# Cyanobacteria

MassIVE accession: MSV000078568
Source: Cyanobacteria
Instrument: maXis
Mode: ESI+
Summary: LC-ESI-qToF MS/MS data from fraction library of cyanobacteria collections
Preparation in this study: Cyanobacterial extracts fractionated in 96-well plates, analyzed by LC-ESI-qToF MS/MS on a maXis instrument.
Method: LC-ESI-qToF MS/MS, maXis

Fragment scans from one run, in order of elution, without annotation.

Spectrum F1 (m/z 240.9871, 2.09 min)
199.9565(13%)
198.9391(9%)
196.9538(10%)
183.0527(11%)
180.9839(19%)
180.1240(10%)
179.9638(10%)
172.9790(10%)
165.9708(10%)
164.9738(18%)
162.9728(100%)
141.9533(10%)
120.0212(12%)
108.8741(12%)

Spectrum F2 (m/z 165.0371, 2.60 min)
165.0376(100%)
147.1192(10%)
144.9890(9%)
143.9929(7%)
143.0544(7%)
139.0119(6%)
137.0014(6%)
123.9914(6%)
116.0044(6%)
107.0509(17%)
107.0297(6%)
105.0717(10%)
104.0406(8%)
103.0584(6%)

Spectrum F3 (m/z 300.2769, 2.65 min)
300.2772(100%)
282.0712(10%)
251.9805(9%)
240.9825(13%)
221.1322(9%)
220.1090(11%)
220.0798(10%)
210.1644(9%)
205.0828(8%)
190.0163(9%)
183.0660(11%)
162.9708(13%)
146.0651(8%)
124.0179(10%)

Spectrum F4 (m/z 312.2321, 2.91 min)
312.2311(100%)
310.2148(11%)
270.2175(7%)
261.1777(6%)
249.1516(6%)
237.1511(6%)
205.0744(6%)
185.0805(7%)
146.1238(6%)
137.1013(6%)
136.0523(6%)
121.0977(6%)
111.1390(6%)
109.1006(6%)

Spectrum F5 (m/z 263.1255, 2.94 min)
263.1250(100%)
261.1907(10%)
261.1281(13%)
261.1085(24%)
243.1388(10%)
200.9796(6%)
195.1049(6%)
192.0191(6%)
165.0572(6%)
147.1165(9%)
135.0259(7%)
129.0890(11%)
117.0692(9%)
98.0317(7%)

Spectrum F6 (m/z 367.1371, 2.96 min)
367.1363(100%)
365.3578(5%)
365.1909(22%)
364.8540(7%)
349.2063(8%)
348.1883(7%)
331.1940(6%)
319.1548(5%)
311.1630(7%)
277.1427(10%)
219.0979(8%)
205.0853(6%)
153.0562(5%)
119.0877(5%)

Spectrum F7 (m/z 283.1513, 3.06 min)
283.1505(98%)
281.1681(8%)
281.1336(15%)
258.0795(9%)
240.0672(10%)
235.0839(8%)
223.1253(9%)
221.1176(9%)
204.1136(19%)
203.1036(100%)
175.0002(8%)
167.1028(8%)
161.0957(7%)
129.0752(8%)

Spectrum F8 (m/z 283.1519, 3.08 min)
283.1520(100%)
281.1858(11%)
281.1354(6%)
266.0536(6%)
258.0811(7%)
241.0681(7%)
240.0711(12%)
221.1183(5%)
204.1075(21%)
203.1034(100%)
141.9557(7%)
140.9189(5%)
139.1127(5%)
101.0023(11%)

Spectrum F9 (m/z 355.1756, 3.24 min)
355.1756(100%)
309.1699(11%)
275.1794(10%)
239.1364(9%)
227.9290(10%)
227.0958(16%)
206.1191(10%)
187.1197(12%)
184.0722(10%)
168.0931(10%)
167.0883(14%)
141.0681(10%)
119.0785(11%)
108.0452(9%)

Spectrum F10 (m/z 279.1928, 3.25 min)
279.1942(100%)
277.1768(16%)
277.1346(60%)
263.1653(11%)
262.2000(13%)
258.0801(12%)
225.0984(9%)
205.1544(13%)
204.1080(9%)
203.1043(36%)
187.1524(10%)
156.1021(10%)
142.0855(16%)
105.0698(10%)

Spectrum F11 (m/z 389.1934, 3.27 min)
389.1916(58%)
372.2390(20%)
343.1527(59%)
325.1388(20%)
285.1473(20%)
245.1146(42%)
232.1011(10%)
231.0988(63%)
205.0836(33%)
199.0691(19%)
192.0699(12%)
191.0688(100%)
188.0800(10%)
158.0699(10%)

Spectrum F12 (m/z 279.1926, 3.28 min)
279.1929(100%)
277.2114(10%)
277.1317(49%)
239.1357(8%)
219.1040(8%)
205.0819(10%)
203.1073(9%)
201.0530(10%)
195.0342(8%)
165.0620(8%)
161.0972(13%)
158.0826(9%)
123.0778(9%)
115.0396(8%)

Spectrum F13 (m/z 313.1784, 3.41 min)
313.1788(100%)
311.2198(13%)
297.1836(29%)
279.1742(13%)
209.1209(10%)
183.1188(11%)
177.0918(12%)
161.0937(9%)
155.0840(10%)
131.0877(17%)
121.1007(10%)
117.0735(17%)
110.1028(12%)
105.0696(12%)

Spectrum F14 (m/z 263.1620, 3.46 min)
263.1609(100%)
261.1322(22%)
247.1129(8%)
245.1524(12%)
231.0341(8%)
194.0930(8%)
193.0850(9%)
192.0935(8%)
173.1335(7%)
173.0934(9%)
171.0813(8%)
119.0856(8%)
117.0725(8%)
102.0566(8%)

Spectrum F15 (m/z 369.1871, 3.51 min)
369.1858(100%)
367.2096(10%)
367.1785(10%)
333.2075(11%)
325.1408(18%)
285.1092(7%)
284.1340(8%)
262.0981(7%)
251.1253(9%)
247.0855(7%)
241.0980(16%)
216.0856(7%)
207.0955(11%)
145.1006(7%)

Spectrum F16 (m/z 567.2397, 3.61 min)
567.2410(100%)
497.0457(9%)
323.0757(10%)
315.1440(9%)
307.1888(9%)
283.1758(9%)
267.0711(10%)
235.2950(11%)
214.1565(9%)
197.0462(10%)
178.0946(10%)
161.0998(10%)
155.0049(9%)
115.9658(9%)

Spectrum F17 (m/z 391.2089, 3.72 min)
391.2066(24%)
357.2015(14%)
303.1200(21%)
287.1598(21%)
247.1282(36%)
246.1208(9%)
245.1131(29%)
235.1297(16%)
192.0723(14%)
191.0681(100%)
190.0956(10%)
165.0511(14%)
151.0379(14%)
135.0784(9%)

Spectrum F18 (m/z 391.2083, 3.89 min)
391.2065(19%)
357.2022(33%)
304.1237(24%)
303.1202(100%)
287.1618(28%)
285.1064(16%)
269.1484(10%)
263.0851(8%)
235.1281(11%)
231.0984(16%)
205.0833(11%)
199.0714(11%)
175.0720(8%)
151.0371(26%)

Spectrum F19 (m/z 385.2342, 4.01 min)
385.2349(100%)
383.2085(13%)
339.1611(10%)
325.2157(23%)
315.1153(10%)
307.1888(28%)
303.1224(20%)
301.2213(10%)
266.0894(9%)
247.1253(14%)
245.9263(11%)
207.1022(10%)
193.1540(9%)
193.1319(9%)

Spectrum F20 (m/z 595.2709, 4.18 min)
595.2720(100%)
593.2080(7%)
591.3499(6%)
550.1564(6%)
408.8275(5%)
392.1717(6%)
373.3045(6%)
346.1572(5%)
341.2131(6%)
302.1646(5%)
295.1521(6%)
289.1682(6%)
281.1328(5%)
275.0163(6%)

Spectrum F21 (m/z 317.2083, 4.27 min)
317.2094(100%)
315.2259(22%)
315.1888(18%)
315.0977(9%)
299.1971(10%)
276.2071(7%)
275.2045(8%)
257.1215(8%)
254.2255(7%)
245.1126(11%)
229.1020(8%)
225.1797(8%)
145.1078(8%)
131.0856(8%)

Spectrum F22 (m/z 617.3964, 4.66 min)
393.9714(11%)
349.1746(10%)
347.1470(10%)
334.2090(20%)
333.2040(100%)
331.1884(32%)
315.1973(14%)
310.2046(18%)
309.2032(53%)
305.0959(11%)
287.1633(21%)
257.1122(10%)
246.1589(27%)
235.1317(14%)

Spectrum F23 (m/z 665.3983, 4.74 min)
646.4188(12%)
590.0008(13%)
379.1799(23%)
358.2038(11%)
357.2028(24%)
356.1902(19%)
355.1857(100%)
341.2060(12%)
337.1775(19%)
333.2050(18%)
270.1595(12%)
268.1425(16%)
251.0969(12%)
229.0791(14%)

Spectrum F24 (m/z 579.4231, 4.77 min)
576.2906(14%)
365.2048(9%)
309.2056(23%)
297.1847(9%)
293.2124(9%)
292.1980(28%)
291.1932(100%)
275.2037(12%)
273.1911(10%)
173.1205(9%)
145.1056(8%)
137.0944(9%)
133.1087(8%)
123.1220(8%)

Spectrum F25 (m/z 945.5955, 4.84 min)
635.3739(25%)
543.2990(20%)
503.2625(27%)
367.1779(24%)
349.1675(82%)
347.1509(20%)
332.1562(20%)
331.1562(100%)
325.1664(20%)
307.1582(26%)
291.1242(38%)
229.0771(28%)
223.0613(24%)
211.0626(41%)

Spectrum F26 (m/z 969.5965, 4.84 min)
687.3849(30%)
639.3572(20%)
623.3661(21%)
373.1729(36%)
372.1503(22%)
355.1610(43%)
349.1683(100%)
332.1639(29%)
331.1562(56%)
325.1700(30%)
315.1254(28%)
291.1243(22%)
241.0782(20%)
211.0657(41%)

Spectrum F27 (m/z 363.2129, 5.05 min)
363.2136(76%)
361.2337(100%)
360.2317(16%)
347.1357(10%)
329.1206(12%)
326.2169(11%)
275.1089(10%)
203.1892(12%)
179.1078(11%)
171.1100(10%)
144.0956(10%)
133.1040(9%)
131.0888(10%)
120.0780(9%)

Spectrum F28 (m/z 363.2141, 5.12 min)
363.2145(100%)
361.2355(52%)
361.1750(7%)
328.8860(5%)
327.2278(5%)
323.1364(5%)
321.1432(5%)
304.1336(5%)
302.0631(5%)
220.1422(5%)
211.1005(5%)
203.1844(5%)
189.1287(5%)
119.0843(7%)

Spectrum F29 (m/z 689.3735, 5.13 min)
374.1898(8%)
371.1622(9%)
359.2204(12%)
358.2086(28%)
357.2025(100%)
355.1575(17%)
347.0579(9%)
339.2531(8%)
339.1948(22%)
276.0969(8%)
271.1332(36%)
269.0065(7%)
241.1126(7%)
230.1281(17%)

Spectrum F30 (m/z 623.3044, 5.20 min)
623.3004(12%)
357.2016(100%)
356.1672(8%)
339.1950(24%)
327.1901(12%)
310.1954(8%)
293.2675(12%)
293.2067(32%)
231.0966(32%)
213.1222(8%)
190.0957(9%)
179.0716(9%)
173.1333(9%)
173.0919(10%)

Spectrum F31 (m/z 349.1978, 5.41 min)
349.1954(100%)
347.2233(23%)
345.1474(9%)
309.1277(12%)
308.2710(9%)
288.0359(9%)
286.9156(11%)
238.0874(10%)
203.9105(10%)
201.1744(10%)
193.0934(13%)
188.0355(9%)
187.0244(9%)
133.0995(10%)

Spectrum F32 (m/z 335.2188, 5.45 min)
335.2195(32%)
333.1982(12%)
258.2812(17%)
247.1287(9%)
234.1877(10%)
207.1270(16%)
206.1284(100%)
187.1520(9%)
179.1076(12%)
167.0674(11%)
165.0497(10%)
135.0776(64%)
133.0636(10%)
125.0951(10%)

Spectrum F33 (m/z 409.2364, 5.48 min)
409.2354(100%)
407.1862(13%)
390.2389(8%)
371.1704(8%)
369.1693(9%)
339.2563(10%)
332.9007(9%)
285.8140(9%)
281.1262(8%)
267.2594(8%)
261.1165(9%)
247.1294(13%)
136.0499(8%)
133.0626(8%)

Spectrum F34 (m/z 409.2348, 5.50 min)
409.2356(100%)
406.2617(6%)
394.2754(6%)
393.2762(5%)
339.1796(5%)
335.2141(7%)
295.0667(5%)
257.1151(9%)
227.1362(5%)
227.1152(6%)
219.0154(8%)
198.0922(5%)
189.0246(5%)
153.0488(5%)

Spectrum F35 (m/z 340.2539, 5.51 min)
340.2518(100%)
338.7142(24%)
338.2343(28%)
313.2176(23%)
261.1808(24%)
260.1783(24%)
222.0627(29%)
215.1360(24%)
210.1212(27%)
208.1411(24%)
198.9840(26%)
185.1211(28%)
161.1754(24%)
119.0790(25%)

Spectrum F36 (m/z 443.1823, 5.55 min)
443.1837(100%)
441.3375(11%)
441.2948(11%)
441.2442(13%)
441.2120(11%)
440.7690(11%)
401.2292(10%)
393.8373(9%)
381.2064(14%)
340.1410(10%)
333.1736(11%)
277.1961(10%)
242.9691(12%)
115.9594(9%)

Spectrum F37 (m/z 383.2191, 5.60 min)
383.2170(92%)
365.2013(26%)
337.1781(60%)
313.1794(28%)
297.1775(17%)
296.1748(100%)
295.1647(18%)
255.1360(40%)
231.1337(21%)
216.1130(18%)
215.1026(17%)
176.0730(16%)
175.0728(73%)
135.0407(17%)

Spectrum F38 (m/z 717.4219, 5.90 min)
384.2161(16%)
383.2184(100%)
381.2044(31%)
363.1896(21%)
361.2344(46%)
360.2181(10%)
359.2173(19%)
357.1661(18%)
284.0938(11%)
257.1113(18%)
249.1671(11%)
243.1035(10%)
233.1163(18%)
173.0993(11%)

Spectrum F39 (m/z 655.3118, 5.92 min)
655.3141(100%)
627.3073(10%)
627.2725(11%)
609.2694(9%)
595.2896(22%)
458.2576(10%)
434.2032(13%)
361.2354(11%)
359.2216(15%)
301.2142(22%)
231.0959(12%)
205.0513(9%)
189.0928(9%)
97.0683(11%)

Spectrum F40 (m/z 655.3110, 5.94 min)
655.3121(100%)
637.4227(9%)
627.2793(17%)
596.3345(16%)
596.2758(19%)
595.2918(44%)
536.3057(18%)
535.2559(14%)
467.6533(11%)
435.8932(11%)
383.2223(20%)
361.2358(13%)
315.1684(10%)
301.2177(16%)

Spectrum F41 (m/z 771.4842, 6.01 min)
771.4838(100%)
769.1328(7%)
753.3643(6%)
613.3691(7%)
457.2957(7%)
437.1990(6%)
410.2857(6%)
380.2351(6%)
361.2350(10%)
353.2660(6%)
348.1969(7%)
309.1642(10%)
219.1274(6%)
157.0108(6%)

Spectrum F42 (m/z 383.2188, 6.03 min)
383.2167(66%)
379.9359(14%)
365.2083(18%)
339.1924(39%)
257.1085(14%)
254.1573(22%)
253.1577(53%)
218.0898(13%)
217.0829(100%)
216.1148(18%)
172.0476(14%)
165.0537(18%)
145.0981(19%)
132.0863(14%)

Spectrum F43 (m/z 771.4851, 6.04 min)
771.4829(100%)
721.4388(8%)
560.2620(7%)
501.2065(7%)
488.1837(7%)
406.2357(7%)
375.1176(6%)
308.1586(8%)
299.1556(7%)
297.2481(8%)
292.2425(6%)
284.9564(7%)
225.0411(7%)
171.1227(6%)

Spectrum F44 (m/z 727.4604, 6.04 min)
727.4589(100%)
657.3684(7%)
651.2796(9%)
505.6721(7%)
407.2111(9%)
386.2290(11%)
385.2927(9%)
365.1991(8%)
349.1033(7%)
311.1545(8%)
214.1386(7%)
197.0094(7%)
195.9466(9%)
178.0942(8%)

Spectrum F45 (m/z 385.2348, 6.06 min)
385.2339(100%)
383.2211(11%)
341.2126(5%)
339.1936(10%)
325.2123(6%)
253.1551(20%)
243.0908(6%)
217.1194(5%)
217.0814(9%)
195.1022(5%)
186.1376(5%)
183.1197(7%)
177.0524(6%)
153.1024(5%)

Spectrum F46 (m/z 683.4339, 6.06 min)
683.4316(100%)
681.2397(5%)
431.1229(4%)
374.1658(4%)
373.1617(5%)
361.2348(7%)
319.2406(5%)
315.1784(4%)
257.0955(4%)
257.0030(5%)
243.1312(4%)
223.1134(4%)
189.1228(5%)
181.1294(4%)

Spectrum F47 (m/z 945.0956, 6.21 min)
488.0410(6%)
487.0382(33%)
486.0435(26%)
485.0407(100%)
484.0476(34%)
483.0421(95%)
451.0613(11%)
450.0675(18%)
449.0653(53%)
448.0694(19%)
447.0674(72%)
427.0838(4%)
389.1088(10%)
208.9984(4%)

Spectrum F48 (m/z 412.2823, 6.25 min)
412.2814(100%)
394.2744(15%)
337.2357(26%)
324.1891(9%)
301.1636(15%)
286.1747(12%)
284.1609(13%)
270.1763(10%)
269.1730(24%)
254.1505(13%)
212.1018(10%)
198.0883(18%)
186.0825(11%)
185.0811(40%)

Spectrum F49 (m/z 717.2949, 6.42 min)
717.2932(100%)
689.2703(8%)
658.2804(11%)
657.2744(23%)
620.2802(6%)
598.2955(6%)
595.2891(7%)
535.2832(6%)
491.3418(12%)
435.2158(7%)
378.3008(6%)
360.2863(6%)
283.1588(8%)
265.1447(9%)

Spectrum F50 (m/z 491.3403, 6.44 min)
491.3378(20%)
353.1201(12%)
301.1671(25%)
301.1006(9%)
284.1637(21%)
283.1562(87%)
275.1815(9%)
266.1490(20%)
265.1464(100%)
261.0876(8%)
199.1581(8%)
161.0542(8%)
157.0208(9%)
123.0998(8%)

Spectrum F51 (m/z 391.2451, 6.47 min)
391.2440(100%)
389.2603(17%)
388.2596(14%)
322.2063(9%)
309.1761(9%)
291.1310(9%)
283.1622(9%)
266.1497(9%)
213.0681(9%)
207.1084(10%)
196.7944(9%)
191.7706(10%)
143.0889(10%)
135.0789(9%)

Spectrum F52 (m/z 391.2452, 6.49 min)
391.2461(100%)
389.2591(9%)
389.2106(11%)
388.2507(20%)
384.1873(9%)
377.1667(8%)
361.1680(8%)
355.1501(11%)
353.1615(19%)
344.1782(10%)
312.1199(8%)
283.1537(18%)
221.1762(7%)
122.0661(8%)

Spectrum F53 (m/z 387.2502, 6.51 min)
387.2507(100%)
385.2327(9%)
385.1713(6%)
305.2090(6%)
293.1789(4%)
258.1134(6%)
257.1144(15%)
238.2191(4%)
216.1109(12%)
207.1457(5%)
159.0899(4%)
153.1001(5%)
138.0653(4%)
118.0387(5%)

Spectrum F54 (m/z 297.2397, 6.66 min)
297.2390(100%)
283.1794(6%)
281.2484(6%)
279.2261(9%)
277.2174(6%)
270.1696(6%)
267.1066(6%)
263.2340(6%)
239.0617(6%)
219.1421(6%)
185.1455(6%)
158.9656(8%)
121.0986(9%)
111.0844(5%)

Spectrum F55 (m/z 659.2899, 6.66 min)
659.2871(100%)
657.3996(11%)
657.2975(11%)
579.2884(12%)
564.2950(10%)
557.2140(10%)
538.2902(14%)
537.2834(16%)
435.2169(10%)
424.0616(10%)
398.9483(12%)
387.2426(10%)
297.2450(11%)
145.0647(10%)

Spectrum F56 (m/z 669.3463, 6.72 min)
669.3458(100%)
451.2273(18%)
406.9222(10%)
384.2778(11%)
383.2736(37%)
382.2724(21%)
351.1743(28%)
341.1494(23%)
323.1462(15%)
319.1806(10%)
255.0830(10%)
251.1257(16%)
141.0466(11%)
104.9907(11%)

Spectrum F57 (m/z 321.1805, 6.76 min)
321.1794(100%)
319.2157(13%)
305.2455(12%)
283.1480(9%)
277.1958(9%)
207.1647(8%)
206.0640(10%)
205.1451(8%)
205.0865(8%)
191.1837(12%)
189.1418(9%)
153.1269(8%)
149.0219(9%)
137.0583(9%)

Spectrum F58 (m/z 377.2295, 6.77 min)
377.2280(100%)
375.2526(13%)
337.1876(7%)
335.2141(8%)
299.1979(13%)
294.0617(7%)
278.1203(7%)
274.0627(6%)
263.1738(7%)
248.1609(24%)
209.1927(12%)
207.1053(7%)
177.0940(7%)
164.0097(8%)

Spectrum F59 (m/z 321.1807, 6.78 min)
321.1785(100%)
319.1365(11%)
318.1715(8%)
279.1939(7%)
279.1238(7%)
222.8432(7%)
221.1973(8%)
219.0653(10%)
197.1241(8%)
167.0082(8%)
153.0321(8%)
145.1030(8%)
137.1385(12%)
113.0966(10%)

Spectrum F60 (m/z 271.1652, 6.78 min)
271.1648(100%)
269.2151(8%)
247.1136(8%)
228.1990(16%)
225.1308(8%)
210.1927(8%)
209.1938(9%)
182.9987(9%)
177.1182(9%)
172.1240(10%)
147.8126(8%)
128.0642(8%)
123.1218(8%)
121.1007(8%)

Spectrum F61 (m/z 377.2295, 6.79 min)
377.2302(100%)
375.2466(10%)
375.1216(7%)
330.1336(7%)
321.2418(10%)
301.1640(11%)
299.1978(7%)
265.1465(10%)
253.1413(10%)
248.1642(7%)
247.1543(7%)
153.0779(7%)
107.9705(7%)
107.0893(7%)

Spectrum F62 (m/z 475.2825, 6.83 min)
475.2832(100%)
473.3416(14%)
429.2948(10%)
409.2268(10%)
407.1350(18%)
404.2208(10%)
298.9114(10%)
271.0994(10%)
259.2897(11%)
213.0538(9%)
212.0121(10%)
188.1063(13%)
177.1129(9%)
159.0423(12%)

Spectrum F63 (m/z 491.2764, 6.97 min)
491.2797(48%)
489.3463(10%)
475.2653(8%)
473.2724(10%)
471.2945(8%)
459.2820(52%)
458.2804(100%)
441.2740(16%)
440.7021(8%)
415.2617(12%)
264.0969(8%)
243.1319(9%)
242.1289(8%)
153.0549(8%)

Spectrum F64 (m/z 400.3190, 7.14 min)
400.3208(100%)
398.1823(18%)
397.2764(15%)
385.2968(12%)
341.9340(15%)
302.2119(17%)
288.2266(15%)
281.1428(12%)
230.9493(11%)
217.0786(10%)
210.0289(10%)
129.0662(11%)
122.0959(29%)
106.0743(10%)

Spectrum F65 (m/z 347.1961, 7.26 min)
347.1945(100%)
345.2133(6%)
344.3376(6%)
309.2287(7%)
295.0801(7%)
293.2198(6%)
221.1172(6%)
217.1577(6%)
204.1262(9%)
177.0917(6%)
159.1025(7%)
151.0972(7%)
141.0725(6%)
133.0993(6%)

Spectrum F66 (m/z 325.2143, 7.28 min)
325.2145(100%)
323.2460(6%)
307.2606(9%)
293.2437(4%)
286.3202(5%)
273.2697(4%)
235.1359(4%)
185.0668(3%)
184.1285(3%)
175.1109(4%)
167.0391(4%)
145.0982(4%)
130.0652(3%)
117.0742(5%)

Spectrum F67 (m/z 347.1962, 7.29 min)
347.1964(100%)
341.1713(3%)
329.2393(3%)
326.1410(4%)
307.6698(3%)
304.2697(3%)
267.1910(3%)
241.1679(3%)
239.1508(3%)
149.1294(3%)
133.0992(3%)
129.1566(3%)
109.0980(3%)
107.0872(3%)

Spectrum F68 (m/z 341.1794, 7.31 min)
341.1788(100%)
339.2508(6%)
339.1799(3%)
332.7192(3%)
303.2273(4%)
277.2157(4%)
238.0842(3%)
233.0836(4%)
225.0832(4%)
207.1316(3%)
166.0324(4%)
149.1349(4%)
125.1019(3%)
107.0750(3%)

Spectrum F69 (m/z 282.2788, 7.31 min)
282.2797(100%)
280.2371(11%)
273.2469(3%)
272.0408(4%)
239.1572(4%)
233.1201(4%)
210.1646(4%)
209.1559(3%)
189.0931(4%)
177.1623(4%)
171.1150(4%)
138.1309(4%)
131.0888(4%)
110.1061(5%)

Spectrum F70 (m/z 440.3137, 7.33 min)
440.3138(100%)
423.3038(5%)
422.3046(16%)
317.1750(6%)
301.1655(8%)
298.1788(15%)
286.1786(7%)
284.1611(8%)
269.1747(27%)
268.1664(7%)
217.0699(9%)
198.0881(10%)
186.0840(7%)
185.0814(29%)

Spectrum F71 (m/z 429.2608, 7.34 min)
429.2607(100%)
389.1274(8%)
388.1740(9%)
387.3275(7%)
363.1805(8%)
343.2901(8%)
319.2023(7%)
317.2390(7%)
288.1947(8%)
285.1787(7%)
192.0605(8%)
173.0943(7%)
151.0926(7%)
146.0637(7%)

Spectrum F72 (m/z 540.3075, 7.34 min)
540.3070(100%)
538.2852(11%)
537.3147(14%)
482.2486(9%)
435.2581(9%)
398.2732(8%)
393.2337(13%)
334.1695(8%)
311.2343(8%)
287.1281(9%)
225.0863(12%)
175.1111(8%)
166.0556(9%)
133.0880(9%)

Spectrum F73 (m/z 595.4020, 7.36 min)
592.8808(7%)
536.2369(6%)
339.1364(7%)
336.1894(11%)
335.1877(27%)
323.2005(6%)
319.1791(9%)
318.1837(22%)
317.1791(100%)
259.1298(6%)
258.1439(6%)
222.8613(6%)
133.0650(6%)
131.9859(7%)

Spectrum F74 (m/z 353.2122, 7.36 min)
353.2121(100%)
350.1943(5%)
341.2171(5%)
338.3458(5%)
312.1057(5%)
303.1854(5%)
275.2213(5%)
267.1607(6%)
246.1857(6%)
189.1068(6%)
153.0141(5%)
146.1190(5%)
116.0708(5%)
45.9063(6%)

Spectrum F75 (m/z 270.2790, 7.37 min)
270.2776(25%)
247.2257(14%)
231.2268(10%)
230.2198(29%)
229.2159(100%)
211.2066(26%)
200.1983(6%)
171.0683(6%)
156.0946(7%)
155.9678(6%)
121.1009(9%)
111.1076(6%)
103.0757(7%)
95.0872(7%)

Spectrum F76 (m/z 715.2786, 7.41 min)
715.2809(100%)
656.2547(7%)
655.2628(23%)
637.2894(10%)
636.3024(8%)
610.3109(8%)
609.3030(11%)
608.2992(22%)
594.2733(9%)
579.2798(8%)
577.2913(11%)
576.3012(8%)
548.2720(8%)
331.1497(7%)

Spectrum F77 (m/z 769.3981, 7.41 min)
769.3997(100%)
651.3311(16%)
545.3870(19%)
496.3820(16%)
451.2316(23%)
424.2025(14%)
423.1983(15%)
351.1754(24%)
341.1572(25%)
323.1464(56%)
317.1812(39%)
267.1632(15%)
251.1267(16%)
223.0934(19%)

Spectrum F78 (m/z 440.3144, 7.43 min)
440.3166(100%)
438.2407(2%)
437.2352(3%)
423.3101(3%)
422.3037(13%)
325.2333(2%)
311.1818(29%)
310.1789(77%)
309.1729(4%)
298.1812(2%)
284.1606(2%)
199.0950(2%)
198.0895(2%)
185.0826(3%)

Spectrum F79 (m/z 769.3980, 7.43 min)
769.3989(100%)
551.2845(16%)
546.3958(16%)
496.3767(22%)
451.2292(39%)
440.3172(44%)
420.3044(15%)
352.1814(25%)
351.1755(21%)
341.1595(19%)
335.1847(23%)
323.1488(28%)
317.1779(43%)
310.1824(19%)

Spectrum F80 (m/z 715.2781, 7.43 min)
715.2826(100%)
713.4032(18%)
655.2589(24%)
647.3262(11%)
637.2987(13%)
636.3060(15%)
609.2975(13%)
608.3068(15%)
559.2821(12%)
456.3057(12%)
375.3117(12%)
306.1680(12%)
261.1011(11%)
207.1063(13%)

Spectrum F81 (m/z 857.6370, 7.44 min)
854.5873(5%)
683.1845(5%)
441.3182(36%)
440.3147(100%)
423.3073(10%)
422.2973(12%)
394.6756(5%)
326.1672(5%)
312.1815(6%)
311.1820(19%)
310.1787(69%)
282.1757(8%)
198.0871(16%)
147.0398(6%)

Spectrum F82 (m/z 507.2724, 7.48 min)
507.2779(32%)
505.2887(9%)
505.2410(9%)
505.1714(8%)
475.2797(16%)
474.2727(100%)
473.5162(10%)
442.2778(13%)
441.2755(38%)
349.1742(8%)
329.1312(9%)
254.1525(10%)
232.9377(10%)
167.1035(8%)

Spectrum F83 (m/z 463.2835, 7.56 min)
463.2845(88%)
461.3224(63%)
461.2871(100%)
437.2283(52%)
425.3702(52%)
348.0857(56%)
338.1798(51%)
326.9002(58%)
300.0655(51%)
272.1066(51%)
257.0897(55%)
231.0977(52%)
226.1026(66%)
177.1210(92%)

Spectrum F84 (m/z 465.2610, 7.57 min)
465.2604(100%)
463.2892(9%)
423.2457(6%)
412.1819(7%)
379.2067(7%)
355.8887(7%)
294.0654(7%)
285.1545(6%)
263.2204(6%)
227.2078(9%)
187.0212(8%)
166.0860(7%)
148.9814(6%)
129.9630(6%)

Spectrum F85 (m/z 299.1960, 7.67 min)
299.1964(100%)
297.2983(21%)
297.2456(3%)
296.2941(17%)
238.2271(7%)
220.2154(4%)
219.2148(3%)
182.1669(4%)
171.1827(3%)
167.1418(4%)
156.1392(2%)
151.1394(3%)
144.1194(3%)
137.1339(4%)

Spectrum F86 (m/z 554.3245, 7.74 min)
554.3202(100%)
552.3527(11%)
551.3477(15%)
408.2570(8%)
407.2600(8%)
374.1705(9%)
361.1630(10%)
347.1498(6%)
346.1410(9%)
299.1990(24%)
213.0850(9%)
188.1141(6%)
157.0654(6%)
151.0701(7%)

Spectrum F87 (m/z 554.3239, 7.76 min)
554.3228(100%)
552.4141(2%)
552.3548(3%)
552.2721(2%)
551.8192(2%)
551.3563(4%)
517.5292(2%)
486.5447(2%)
414.2211(2%)
408.2516(3%)
407.2612(3%)
374.1677(6%)
346.1403(2%)
299.1955(2%)

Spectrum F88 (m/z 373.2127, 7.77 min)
373.2115(100%)
371.2843(5%)
371.2483(12%)
367.1808(5%)
331.2212(6%)
329.2513(9%)
323.1358(6%)
311.1846(9%)
283.2757(6%)
259.1934(6%)
251.1313(5%)
248.1251(5%)
230.1604(5%)
217.1137(5%)

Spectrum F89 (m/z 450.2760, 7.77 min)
450.2767(28%)
427.2187(10%)
420.2469(39%)
419.2543(34%)
418.2511(100%)
374.2147(8%)
368.2227(9%)
220.2067(8%)
212.0859(21%)
177.1147(11%)
176.1069(28%)
145.0646(50%)
121.1050(9%)
95.0689(9%)

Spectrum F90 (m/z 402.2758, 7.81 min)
402.2754(100%)
399.2853(18%)
352.2639(8%)
342.3462(7%)
341.2791(11%)
336.2199(9%)
335.0901(8%)
314.0904(8%)
299.1901(7%)
289.0700(8%)
231.1126(7%)
217.0698(9%)
165.1641(7%)
135.0789(8%)

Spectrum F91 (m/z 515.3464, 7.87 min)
515.3452(100%)
513.3848(13%)
513.3411(8%)
479.1369(6%)
477.3481(6%)
427.1944(6%)
377.0825(7%)
347.2273(8%)
346.2364(13%)
328.0381(6%)
305.2833(6%)
184.8829(6%)
180.1106(7%)
128.9577(8%)
